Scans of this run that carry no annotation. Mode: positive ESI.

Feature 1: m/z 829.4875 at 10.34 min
strong (>30%): 301.091 497.305 569.334 663.408 745.447
medium (5-30%): 313.272 315.103 373.117 498.314 538.305 625.358 704.443 746.454 765.492

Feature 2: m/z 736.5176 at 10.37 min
strong (>30%): 736.526
medium (5-30%): 110.026 149.139 158.966 163.145 226.950 282.285 363.201 494.565 495.570 522.594 523.604 596.317 720.568

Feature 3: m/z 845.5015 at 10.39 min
strong (>30%): 543.291
medium (5-30%): 171.111 359.254 361.271 504.383 508.577 509.312 544.306 544.466 554.319 686.646 841.563 842.551 843.732

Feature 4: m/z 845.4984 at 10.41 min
strong (>30%): 226.951 509.599 543.294 544.297
medium (5-30%): 115.034 173.087 200.956 201.165 319.217 416.302 508.590 574.390 842.583 843.547

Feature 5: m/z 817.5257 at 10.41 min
strong (>30%): 226.946 240.962 361.243 388.846 454.272 494.569 497.303 498.318 514.861 521.249 539.375 814.557 815.057 815.523

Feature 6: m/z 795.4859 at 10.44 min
strong (>30%): 313.273 491.262 497.303 791.517 793.542
medium (5-30%): 226.948 420.883 537.294 545.305 569.329 613.482 727.552 776.527 792.527

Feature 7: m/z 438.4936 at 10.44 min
strong (>30%): 97.026 137.059 167.012 183.094 185.882 215.256 259.025 288.931 343.232 369.196 373.157 394.342 395.271 436.492

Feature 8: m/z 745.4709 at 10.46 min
strong (>30%): 200.955 203.055 214.185 311.248 378.911 472.907 491.254 495.286 496.293 553.550 606.380 608.337 711.396 743.502

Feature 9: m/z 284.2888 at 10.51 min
strong (>30%): 111.117 134.845 149.021 187.950 194.867 218.919 222.114 226.217 227.146 230.216 240.972 268.301 282.145 282.282

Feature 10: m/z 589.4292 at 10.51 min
strong (>30%): 109.064 122.101 164.920 221.015 261.218 282.272 309.258 309.338 335.263 373.027 456.847 546.390 586.532 587.527

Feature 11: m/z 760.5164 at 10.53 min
strong (>30%): 142.937 226.952 346.269 347.278 400.241 430.889 516.543 547.449 580.455 598.477 599.484 600.530 757.473 757.576

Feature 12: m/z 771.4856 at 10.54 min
strong (>30%): 158.962 226.953 362.929 493.278 494.281 519.296 634.868
medium (5-30%): 147.088 421.325 430.910 491.250 498.903 521.311 769.570

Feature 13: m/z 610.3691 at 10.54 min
strong (>30%): 109.050 135.053 184.898 200.947 268.963 306.892 308.901 336.925 338.928 406.417 517.810 548.352 577.381 607.438

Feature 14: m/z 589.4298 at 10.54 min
strong (>30%): 142.055 142.939 174.140 184.894 245.214 392.235 547.379 547.989 548.388 586.518 587.385 587.416 587.470 587.561

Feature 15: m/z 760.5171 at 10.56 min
strong (>30%): 103.051 200.951 241.064 288.922 346.273 390.262 430.926 439.458 494.456 509.312 522.601 572.050 598.489 599.464

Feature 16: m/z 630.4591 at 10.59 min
strong (>30%): 96.906 158.100 158.962 180.059 191.069 203.067 278.166 493.403 560.501 574.504 624.348 625.856 628.373 628.888

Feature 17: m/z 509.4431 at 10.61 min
strong (>30%): 198.215 203.081 256.262 308.895 313.042 321.076 326.901 444.865 483.392 499.767 506.545 507.307 507.558 507.826

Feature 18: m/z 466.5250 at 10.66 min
strong (>30%): 109.095 226.954 237.235 242.255 242.287 252.874 253.304 264.273 270.319 324.139 421.357 464.396 464.439 464.518

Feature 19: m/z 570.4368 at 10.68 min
strong (>30%): 226.951 362.924 430.914 568.457
medium (5-30%): 227.956 276.916 286.867 294.943 305.182 408.952 432.916 451.184 533.332 533.869

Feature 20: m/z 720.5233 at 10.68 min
strong (>30%): 123.117 186.183 249.190 311.241 352.852 446.892 459.342 508.593 583.450 586.516 653.515 654.462 709.175 718.581

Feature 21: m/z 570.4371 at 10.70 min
strong (>30%): 226.953 228.958 362.927 400.981 430.911 528.294 540.336 567.389
medium (5-30%): 388.278 443.321 505.402 525.345 567.636 568.614

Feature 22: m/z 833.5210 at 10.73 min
strong (>30%): 226.950 497.309 625.356 626.356 665.390
medium (5-30%): 313.267 329.115 371.152 430.910 498.309 569.326 627.364 707.427 767.528

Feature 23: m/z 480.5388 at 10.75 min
strong (>30%): 236.233 446.281 465.445 478.507
medium (5-30%): 235.136 238.263 256.270 265.157 265.828 280.905 284.331 297.121 406.456 423.361

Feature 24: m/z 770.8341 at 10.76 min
strong (>30%): 158.964 226.951
medium (5-30%): 221.997 227.965 305.040 362.924 410.224 430.914 494.571 566.886 572.349 634.876 703.853 708.564

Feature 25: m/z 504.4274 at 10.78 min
strong (>30%): 184.885 252.878 256.294 260.247 320.866 436.272 501.336 502.396 502.495
medium (5-30%): 286.985 381.158 450.669 460.157 501.443

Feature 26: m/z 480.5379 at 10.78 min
strong (>30%): 236.237 254.248 264.267 464.447 465.449
medium (5-30%): 228.226 237.241 253.268 282.279 349.246 441.298 447.452 466.438 478.477

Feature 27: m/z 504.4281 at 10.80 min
strong (>30%): 502.496
medium (5-30%): 217.924 221.245 226.957 278.941 332.680 371.176 388.853 395.208 429.762 469.310 488.452 501.367 502.776

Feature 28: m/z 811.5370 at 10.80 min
strong (>30%): 185.045 301.091 373.109 377.271 472.219 497.303 569.329 570.333 583.343 681.413 709.449 793.534 808.537 809.537

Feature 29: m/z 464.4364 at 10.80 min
strong (>30%): 105.954 108.087 141.068 190.966 208.204 214.252 226.950 236.237 254.249 262.874 303.201 461.414 462.429 464.439

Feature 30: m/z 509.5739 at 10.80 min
strong (>30%): 226.957 236.246 240.266 270.318 280.825 391.222 395.216 427.166 440.440 444.337 467.987 506.440 507.293 507.583

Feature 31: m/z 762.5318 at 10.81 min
strong (>30%): 140.936 226.951 280.205 284.815 337.271 352.789 365.264 388.875 391.277 430.925 508.591 522.609 587.453 760.530

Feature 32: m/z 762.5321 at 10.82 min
strong (>30%): 160.858 226.954 237.061 302.103 337.275 362.927 494.562 509.304 522.595 528.522 728.021 759.484 760.486 760.531

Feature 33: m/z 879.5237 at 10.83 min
strong (>30%): 811.553 812.563
medium (5-30%): 259.075 301.180 461.365 479.306 497.303 537.305 569.320 809.528 811.664 813.565 833.537 834.539

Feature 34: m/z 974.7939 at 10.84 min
strong (>30%): 494.565 495.572 702.870
medium (5-30%): 226.953 315.236 332.136 362.926 407.252 496.572 634.872 771.503 811.545 812.567 972.688

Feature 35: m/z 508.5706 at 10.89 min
strong (>30%): 236.238 490.462 491.469
medium (5-30%): 135.121 226.951 237.238 262.272 268.310 306.894 371.168 472.457 505.441 505.815 506.564

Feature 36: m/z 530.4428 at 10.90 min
strong (>30%): 226.950 430.909 514.462 527.286 528.547
medium (5-30%): 112.118 158.965 161.082 196.950 241.067 361.242 362.918 528.266 528.450

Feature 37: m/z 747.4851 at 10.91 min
strong (>30%): 155.181 226.949 269.972 493.268 494.557 495.298 496.295 510.606 541.278 630.245 709.375 710.394 744.510 745.486

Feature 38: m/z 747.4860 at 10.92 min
strong (>30%): 311.249 493.272 494.272 494.559 495.296 496.296 709.380 744.830 745.576
medium (5-30%): 174.147 586.518 590.514 744.448 745.507

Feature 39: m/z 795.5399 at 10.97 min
strong (>30%): 101.042 218.933 226.948 493.150 494.264 495.296 497.303 498.298 520.298 521.302 522.830 539.317 540.320 793.544

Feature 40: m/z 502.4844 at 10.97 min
strong (>30%): 121.843 184.888 202.080 222.074 226.950 313.291 320.860 388.845 389.872 428.388 437.161 499.368 500.407 500.447

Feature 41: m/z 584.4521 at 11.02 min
strong (>30%): 182.099 282.308 381.434 432.364 447.904 542.291 567.460 581.479 581.653 582.337 582.399 582.459 582.504 582.905

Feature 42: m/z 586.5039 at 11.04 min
strong (>30%): 584.466
medium (5-30%): 130.094 264.099 278.163 306.279 374.443 420.888 449.681 457.344 493.116 529.465 569.397 583.917 584.375

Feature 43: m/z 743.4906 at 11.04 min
strong (>30%): 118.127 138.054 226.952 270.997 312.236 317.243 477.333 541.293 563.461 563.515 576.673 597.646 707.516 708.509

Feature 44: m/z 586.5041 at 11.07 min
strong (>30%): 584.460
medium (5-30%): 99.085 227.955 332.267 412.344 439.354 461.234 511.372 566.476 578.744 581.419 583.441 583.492 583.541

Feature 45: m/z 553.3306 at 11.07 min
strong (>30%): 497.281 498.283
medium (5-30%): 441.217 499.294 532.467 550.481 550.632 551.501
weak (<5%): 174.218 231.913 419.823 535.530 551.347 551.642

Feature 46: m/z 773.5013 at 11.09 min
strong (>30%): 226.950 493.278 521.311
medium (5-30%): 133.106 158.965 309.244 337.269 430.912 494.281 495.284 498.898 522.314 566.886 771.502

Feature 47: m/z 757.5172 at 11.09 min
strong (>30%): 158.968 228.116 257.114 297.156 393.197 428.331 513.404 522.591 585.427 589.456 657.460 740.553 754.591 755.594

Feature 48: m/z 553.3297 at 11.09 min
strong (>30%): 497.279
medium (5-30%): 254.278 266.296 267.141 278.283 304.269 441.225 498.282 499.275 506.455 532.475 550.620 551.481 551.627

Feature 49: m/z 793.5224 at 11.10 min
strong (>30%): 129.059 134.111 226.949 263.115 287.134 297.101 489.882 494.577 522.599 538.321 647.490 790.526 790.563 791.540

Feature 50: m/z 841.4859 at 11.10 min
strong (>30%): 773.514 774.521
medium (5-30%): 158.960 226.951 430.913 493.276 561.314 566.889 634.881 702.863 775.531 776.526 795.503 837.574

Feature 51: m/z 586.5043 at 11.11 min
strong (>30%): 584.465
medium (5-30%): 214.171 262.248 302.214 337.277 377.321 497.448 498.043 518.457 519.456 521.498 571.472 583.386 583.907

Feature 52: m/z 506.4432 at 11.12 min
strong (>30%): 236.237 240.277 245.223 262.258 283.175 284.288 339.991 404.885 454.794 459.360 465.433 472.847 503.315 504.318

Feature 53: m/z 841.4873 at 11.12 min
strong (>30%): 226.952 773.519 774.519 775.529
medium (5-30%): 158.965 362.932 423.136 493.277 521.302 526.921 566.893 704.863 795.505 837.556

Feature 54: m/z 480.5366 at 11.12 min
strong (>30%): 480.543
medium (5-30%): 158.958 178.082 226.945 228.229 229.235 254.291 256.263 265.277 284.294 373.807 455.745 466.463 478.467

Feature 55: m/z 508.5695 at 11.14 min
strong (>30%): 506.449
medium (5-30%): 158.965 162.132 172.125 236.238 271.320 374.890 420.825 477.297 490.477 503.939 505.420 505.531 506.567

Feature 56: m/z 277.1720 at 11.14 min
strong (>30%): 277.175
medium (5-30%): 222.086 275.121 275.154

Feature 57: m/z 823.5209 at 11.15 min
strong (>30%): 823.533
medium (5-30%): 185.036 226.954 289.231 346.802 347.262 362.931 367.213 540.317 586.503 757.535 819.557 820.550 821.567

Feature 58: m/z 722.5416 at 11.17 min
strong (>30%): 216.938 226.947 241.101 494.568 584.440 585.483 586.453 592.477 656.533 685.443 706.654 718.470 718.806 719.821

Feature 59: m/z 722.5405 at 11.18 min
strong (>30%): 226.947 236.233 430.912 555.331 584.453 650.785 687.720 718.533 718.823 719.491 720.502 720.561 720.723 720.835

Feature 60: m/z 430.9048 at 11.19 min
strong (>30%): 226.950
medium (5-30%): 149.122 158.930 158.965 159.111 165.088 173.126 177.135 184.900 208.109 227.956 323.308 428.308 429.367

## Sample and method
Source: Cyanobacteria
Instrument: maXis
Preparation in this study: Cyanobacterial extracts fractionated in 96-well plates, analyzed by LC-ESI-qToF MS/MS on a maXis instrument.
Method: LC-ESI-qToF MS/MS, maXis
Title: Cyanobacteria
